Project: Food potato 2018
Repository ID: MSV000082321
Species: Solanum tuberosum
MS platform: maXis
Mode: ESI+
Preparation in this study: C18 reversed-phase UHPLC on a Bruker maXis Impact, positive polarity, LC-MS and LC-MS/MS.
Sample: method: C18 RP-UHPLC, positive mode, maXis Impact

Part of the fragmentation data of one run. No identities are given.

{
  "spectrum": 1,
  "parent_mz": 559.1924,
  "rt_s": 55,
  "Mz": [146.060, 188.070, 189.073, 205.096],
  "intensity": [10, 100, 13, 28]
}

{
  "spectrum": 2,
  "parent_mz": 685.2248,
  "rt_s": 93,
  "Mz": [139.038, 141.054, 144.080, 145.084, 167.033, 217.097, 218.100, 307.081, 308.084],
  "intensity": [13, 4, 64, 9, 12, 66, 9, 100, 18]
}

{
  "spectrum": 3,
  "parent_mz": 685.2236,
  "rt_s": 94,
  "Mz": [139.038, 141.055, 144.080, 145.084, 167.032, 217.097, 218.101, 223.060, 261.076, 289.068, 307.080, 308.084, 622.033],
  "intensity": [19, 5, 79, 6, 10, 66, 8, 7, 4, 5, 100, 11, 16]
}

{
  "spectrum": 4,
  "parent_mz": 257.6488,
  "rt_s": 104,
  "Mz": [115.054, 142.064, 145.076, 170.059, 188.070],
  "intensity": [6, 23, 5, 100, 26]
}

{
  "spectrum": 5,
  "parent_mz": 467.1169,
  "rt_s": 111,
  "Mz": [164.993, 165.019, 166.019, 295.089, 449.174],
  "intensity": [15, 100, 16, 22, 20]
}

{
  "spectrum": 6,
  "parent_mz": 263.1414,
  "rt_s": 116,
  "Mz": [112.112, 117.033, 123.043, 142.063, 145.027, 146.030, 149.059, 165.053, 170.060, 171.063, 177.054, 188.069, 222.113],
  "intensity": [12, 22, 83, 9, 95, 8, 23, 5, 32, 5, 100, 9, 23]
}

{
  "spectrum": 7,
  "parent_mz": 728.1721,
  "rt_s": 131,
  "Mz": [163.038, 164.042, 355.102, 377.084, 378.088],
  "intensity": [100, 10, 15, 53, 7]
}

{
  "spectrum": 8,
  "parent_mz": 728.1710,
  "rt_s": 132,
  "Mz": [163.038, 164.042, 355.102, 377.084, 378.088],
  "intensity": [100, 10, 11, 37, 4]
}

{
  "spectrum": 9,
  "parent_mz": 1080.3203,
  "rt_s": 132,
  "Mz": [163.038, 164.042, 355.102, 356.105, 377.084, 378.088, 747.145],
  "intensity": [100, 8, 37, 7, 45, 5, 5]
}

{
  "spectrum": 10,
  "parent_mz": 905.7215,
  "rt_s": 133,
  "Mz": [163.039, 164.041, 374.077, 429.074, 567.102, 585.112, 747.143, 748.144],
  "intensity": [100, 10, 21, 6, 5, 12, 35, 10]
}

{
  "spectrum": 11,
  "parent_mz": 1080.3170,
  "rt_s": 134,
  "Mz": [163.038, 164.041, 355.101, 356.107, 374.076, 377.084, 378.086, 551.125, 747.143],
  "intensity": [100, 12, 39, 7, 8, 77, 5, 6, 6]
}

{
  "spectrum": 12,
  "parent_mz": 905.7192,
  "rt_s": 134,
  "Mz": [163.038, 164.040, 374.074, 429.067, 551.628, 567.102, 585.122, 747.144, 748.155],
  "intensity": [100, 9, 30, 7, 5, 5, 11, 32, 14]
}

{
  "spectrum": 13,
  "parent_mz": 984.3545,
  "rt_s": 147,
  "Mz": [125.059, 142.086, 143.090, 160.096, 161.099, 177.054, 178.056, 321.094, 322.149, 323.152, 339.107, 340.114, 501.160, 984.352],
  "intensity": [8, 40, 4, 96, 7, 100, 14, 7, 39, 7, 34, 6, 7, 29]
}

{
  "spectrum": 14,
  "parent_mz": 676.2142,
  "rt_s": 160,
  "Mz": [119.051, 147.043, 148.046, 249.037, 293.102, 308.087, 317.057, 351.082, 369.096, 410.126, 411.093, 411.125, 428.133, 429.143, 572.176],
  "intensity": [5, 100, 12, 26, 13, 5, 5, 4, 16, 25, 5, 7, 56, 14, 9]
}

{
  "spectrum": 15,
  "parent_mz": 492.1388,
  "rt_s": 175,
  "Mz": [147.043, 148.047, 293.101],
  "intensity": [100, 9, 26]
}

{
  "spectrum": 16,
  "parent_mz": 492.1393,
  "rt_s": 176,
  "Mz": [147.043, 148.048, 204.098, 293.101],
  "intensity": [100, 10, 4, 26]
}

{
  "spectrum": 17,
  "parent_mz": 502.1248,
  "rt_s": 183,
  "Mz": [145.028, 147.043, 177.054, 178.059, 243.103, 303.050, 317.065, 323.113, 324.117, 409.041],
  "intensity": [10, 4, 100, 8, 4, 7, 7, 25, 5, 4]
}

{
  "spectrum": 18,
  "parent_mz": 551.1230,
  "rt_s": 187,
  "Mz": [147.043, 295.052, 303.055, 317.065, 318.070, 321.066, 323.040, 349.058],
  "intensity": [15, 9, 4, 100, 15, 7, 4, 6]
}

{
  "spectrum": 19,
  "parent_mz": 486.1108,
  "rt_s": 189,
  "Mz": [86.097, 110.071, 119.049, 129.104, 147.043, 151.039, 153.057, 167.033, 177.054, 185.011, 203.002, 222.107, 253.036, 257.032, 271.029, 293.101, 295.048, 317.065, 318.070, 321.063, 331.081],
  "intensity": [4, 4, 6, 5, 79, 8, 6, 11, 14, 5, 5, 6, 6, 6, 4, 6, 10, 100, 18, 6, 6]
}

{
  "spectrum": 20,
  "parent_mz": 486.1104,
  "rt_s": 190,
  "Mz": [147.043, 167.034, 235.029, 253.037, 257.032, 295.049, 302.042, 317.065, 318.070, 321.064],
  "intensity": [20, 5, 5, 5, 6, 8, 4, 100, 15, 5]
}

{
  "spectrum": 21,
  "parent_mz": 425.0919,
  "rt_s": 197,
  "Mz": [83.050, 119.047, 147.044, 148.047, 185.013, 219.016, 250.986, 268.997, 287.006, 311.007, 344.064, 395.029, 413.038],
  "intensity": [4, 9, 100, 12, 5, 9, 11, 18, 19, 4, 12, 6, 6]
}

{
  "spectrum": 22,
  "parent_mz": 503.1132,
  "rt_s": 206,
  "Mz": [86.096, 129.101, 147.043, 148.047, 167.033, 168.037, 201.006, 203.023, 204.982, 219.016, 222.991, 237.026, 241.003, 257.032, 259.012, 321.064, 349.061, 367.033, 367.069, 385.044, 403.053],
  "intensity": [5, 5, 29, 6, 100, 11, 8, 5, 6, 15, 9, 12, 11, 5, 9, 4, 8, 6, 6, 13, 10]
}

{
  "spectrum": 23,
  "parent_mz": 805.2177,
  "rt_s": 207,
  "Mz": [111.044, 147.043, 148.047, 167.034, 185.044, 213.090, 293.102, 294.105],
  "intensity": [6, 100, 12, 19, 11, 5, 82, 17]
}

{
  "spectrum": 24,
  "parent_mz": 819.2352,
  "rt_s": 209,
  "Mz": [111.044, 147.043, 148.047, 249.038, 250.041, 275.092, 293.101, 294.104, 411.092, 412.094],
  "intensity": [5, 100, 10, 87, 11, 5, 68, 11, 28, 6]
}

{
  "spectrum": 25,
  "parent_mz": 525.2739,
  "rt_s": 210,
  "Mz": [70.065, 119.047, 136.075, 137.077, 147.043, 151.075, 155.080, 167.034, 173.091, 179.073, 183.148, 201.088, 249.040, 293.099, 295.175, 305.161, 309.112, 310.112, 317.065, 318.065, 343.702, 379.210, 383.075, 429.084, 430.084, 442.274, 443.290, 492.294],
  "intensity": [9, 9, 100, 8, 68, 13, 12, 7, 34, 6, 18, 25, 10, 11, 10, 8, 28, 11, 45, 9, 31, 7, 21, 17, 7, 17, 8, 11]
}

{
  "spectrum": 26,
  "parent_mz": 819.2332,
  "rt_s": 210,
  "Mz": [147.043, 148.046, 169.048, 213.089, 249.039, 250.043, 275.089, 293.102, 294.107, 411.092, 412.095],
  "intensity": [100, 10, 4, 4, 94, 15, 6, 67, 12, 28, 9]
}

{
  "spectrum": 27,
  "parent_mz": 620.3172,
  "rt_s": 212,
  "Mz": [147.043, 287.945, 291.935, 331.953, 351.959, 393.968, 413.976, 415.971, 455.989, 457.980, 475.994, 477.988, 540.006, 541.009, 558.017],
  "intensity": [5, 4, 5, 10, 5, 18, 14, 12, 15, 6, 19, 35, 100, 13, 34]
}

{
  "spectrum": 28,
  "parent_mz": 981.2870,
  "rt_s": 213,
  "Mz": [147.044, 148.047, 169.049, 249.039, 250.042, 275.089, 293.101, 294.104, 411.092, 412.095, 527.138, 703.187],
  "intensity": [83, 6, 4, 92, 11, 8, 100, 17, 66, 11, 9, 6]
}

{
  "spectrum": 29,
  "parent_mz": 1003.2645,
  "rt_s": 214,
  "Mz": [145.050, 147.043, 148.047, 163.059, 249.037, 250.040, 276.095, 293.101, 294.105, 315.198, 317.065, 318.071, 325.110, 333.065, 411.095, 473.105, 474.110, 477.139, 479.124, 699.192, 771.211, 809.150, 841.217, 842.227, 843.229, 933.265, 934.267, 1003.269],
  "intensity": [9, 82, 16, 11, 11, 7, 8, 77, 45, 7, 96, 10, 11, 10, 10, 100, 28, 25, 17, 17, 14, 9, 51, 16, 10, 18, 7, 73]
}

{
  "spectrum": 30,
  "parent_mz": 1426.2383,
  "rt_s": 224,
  "Mz": [110.072, 209.101, 324.129, 349.161, 377.156, 378.156, 420.199, 448.193, 449.193, 492.245, 563.221, 564.224, 565.226, 773.364, 1069.684, 1069.938, 1070.188, 1070.435, 1419.914, 1420.228, 1420.569, 1420.907, 1426.240],
  "intensity": [18, 5, 11, 14, 47, 8, 7, 33, 5, 5, 100, 24, 5, 6, 5, 9, 6, 9, 5, 4, 7, 4, 86]
}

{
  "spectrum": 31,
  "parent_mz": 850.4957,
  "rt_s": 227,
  "Mz": [70.067, 110.071, 120.080, 121.084, 130.064, 132.079, 136.074, 147.045, 159.093, 175.106, 177.055, 221.102, 249.098, 293.098, 320.139, 349.160, 377.155, 435.154, 448.197, 532.206, 563.212, 564.224, 850.494],
  "intensity": [2, 4, 6, 1, 2, 2, 2, 3, 6, 2, 2, 2, 4, 1, 2, 3, 3, 3, 2, 1, 3, 1, 100]
}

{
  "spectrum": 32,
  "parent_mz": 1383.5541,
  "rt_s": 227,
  "Mz": [221.102, 249.097, 250.099, 292.137, 320.136, 321.140, 435.162, 436.166, 437.163, 617.303, 645.296, 1038.434, 1377.550, 1377.888, 1378.556, 1383.558],
  "intensity": [17, 47, 8, 5, 23, 5, 100, 23, 6, 8, 7, 4, 7, 7, 4, 68]
}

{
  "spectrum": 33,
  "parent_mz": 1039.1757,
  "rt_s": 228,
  "Mz": [110.072, 120.080, 130.064, 147.044, 155.082, 159.091, 175.108, 183.148, 221.103, 249.097, 250.100, 292.139, 293.104, 317.066, 318.143, 320.135, 321.142, 429.301, 435.162, 435.224, 436.163, 492.247, 987.393, 1018.916, 1019.161, 1037.420, 1037.672, 1039.167],
  "intensity": [11, 11, 12, 17, 8, 26, 15, 8, 65, 100, 12, 9, 8, 8, 8, 33, 7, 6, 92, 6, 19, 6, 7, 8, 11, 29, 54, 8]
}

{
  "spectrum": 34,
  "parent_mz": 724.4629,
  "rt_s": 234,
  "Mz": [129.102, 259.093, 354.134, 622.012, 722.451, 724.462],
  "intensity": [1, 1, 1, 1, 2, 100]
}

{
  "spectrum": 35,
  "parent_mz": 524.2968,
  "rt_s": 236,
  "Mz": [85.029, 129.055, 398.342, 399.343],
  "intensity": [9, 8, 100, 32]
}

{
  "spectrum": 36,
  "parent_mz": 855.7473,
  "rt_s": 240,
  "Mz": [110.072, 120.080, 130.064, 159.091, 175.107, 183.148, 324.129, 349.162, 377.158, 448.193, 563.221, 564.224, 660.271, 851.496, 852.506, 853.511],
  "intensity": [15, 19, 9, 29, 7, 4, 4, 7, 18, 10, 42, 11, 7, 15, 100, 35]
}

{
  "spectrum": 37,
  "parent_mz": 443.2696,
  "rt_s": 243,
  "Mz": [85.029, 398.342, 399.345, 400.351],
  "intensity": [5, 100, 31, 5]
}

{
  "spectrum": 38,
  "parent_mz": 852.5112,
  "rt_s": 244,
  "Mz": [850.496, 852.512],
  "intensity": [1, 100]
}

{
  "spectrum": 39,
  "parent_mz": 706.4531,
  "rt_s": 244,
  "Mz": [704.434, 706.453],
  "intensity": [1, 100]
}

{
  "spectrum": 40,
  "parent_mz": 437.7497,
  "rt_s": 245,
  "Mz": [71.050, 85.029, 129.055, 398.342, 399.344, 400.351, 437.747],
  "intensity": [4, 11, 10, 100, 27, 6, 13]
}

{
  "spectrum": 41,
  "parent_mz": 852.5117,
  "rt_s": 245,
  "Mz": [852.512, 852.903, 853.004],
  "intensity": [100, 1, 1]
}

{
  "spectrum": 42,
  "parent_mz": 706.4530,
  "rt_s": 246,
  "Mz": [704.438, 706.454],
  "intensity": [1, 100]
}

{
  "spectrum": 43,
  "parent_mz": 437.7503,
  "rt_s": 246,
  "Mz": [71.052, 85.030, 98.097, 129.054, 147.064, 183.175, 398.342, 399.344, 400.352, 437.749],
  "intensity": [4, 15, 5, 8, 4, 6, 100, 22, 10, 15]
}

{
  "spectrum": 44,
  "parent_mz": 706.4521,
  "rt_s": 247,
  "Mz": [86.097, 110.071, 129.101, 136.074, 166.086, 215.138, 216.145, 228.167, 243.132, 244.126, 272.122, 284.088, 294.180, 302.094, 350.132, 355.164, 373.178, 401.178, 644.010, 704.435, 706.453],
  "intensity": [7, 2, 10, 3, 2, 6, 3, 2, 3, 2, 2, 2, 4, 3, 1, 2, 1, 1, 1, 8, 100]
}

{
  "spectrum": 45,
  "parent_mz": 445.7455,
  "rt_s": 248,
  "Mz": [85.030, 129.056, 398.341, 399.346, 400.345, 445.745],
  "intensity": [9, 10, 100, 42, 8, 34]
}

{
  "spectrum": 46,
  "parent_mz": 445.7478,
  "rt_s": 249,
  "Mz": [85.028, 127.038, 129.053, 398.342, 399.346, 400.342, 445.750],
  "intensity": [8, 6, 5, 100, 20, 4, 18]
}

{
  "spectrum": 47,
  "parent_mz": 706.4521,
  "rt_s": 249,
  "Mz": [120.082, 129.102, 215.137, 294.181, 704.426, 706.453],
  "intensity": [1, 2, 1, 1, 1, 100]
}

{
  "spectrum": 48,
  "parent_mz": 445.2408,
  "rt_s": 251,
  "Mz": [383.241, 398.343, 399.342, 445.240],
  "intensity": [7, 28, 13, 100]
}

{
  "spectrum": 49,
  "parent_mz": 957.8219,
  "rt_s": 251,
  "Mz": [129.056, 145.049, 147.044, 163.060, 201.129, 215.101, 279.235, 286.178, 296.158, 297.241, 298.138, 299.178, 314.171, 325.115, 443.213, 444.215, 542.281, 543.301, 629.840, 630.334, 841.412, 954.501, 955.368, 955.512],
  "intensity": [22, 22, 16, 29, 16, 18, 19, 17, 22, 21, 27, 16, 60, 21, 100, 19, 76, 17, 19, 21, 14, 55, 16, 21]
}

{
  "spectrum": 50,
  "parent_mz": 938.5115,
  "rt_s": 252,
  "Mz": [380.332, 894.523, 895.526, 896.529, 938.512],
  "intensity": [1, 5, 3, 1, 100]
}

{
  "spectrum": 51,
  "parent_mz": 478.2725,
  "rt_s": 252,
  "Mz": [69.034, 83.050, 85.029, 111.045, 129.054, 130.058, 255.047, 364.720, 380.333, 398.342, 399.347, 400.348],
  "intensity": [5, 4, 4, 8, 16, 4, 9, 4, 5, 100, 26, 4]
}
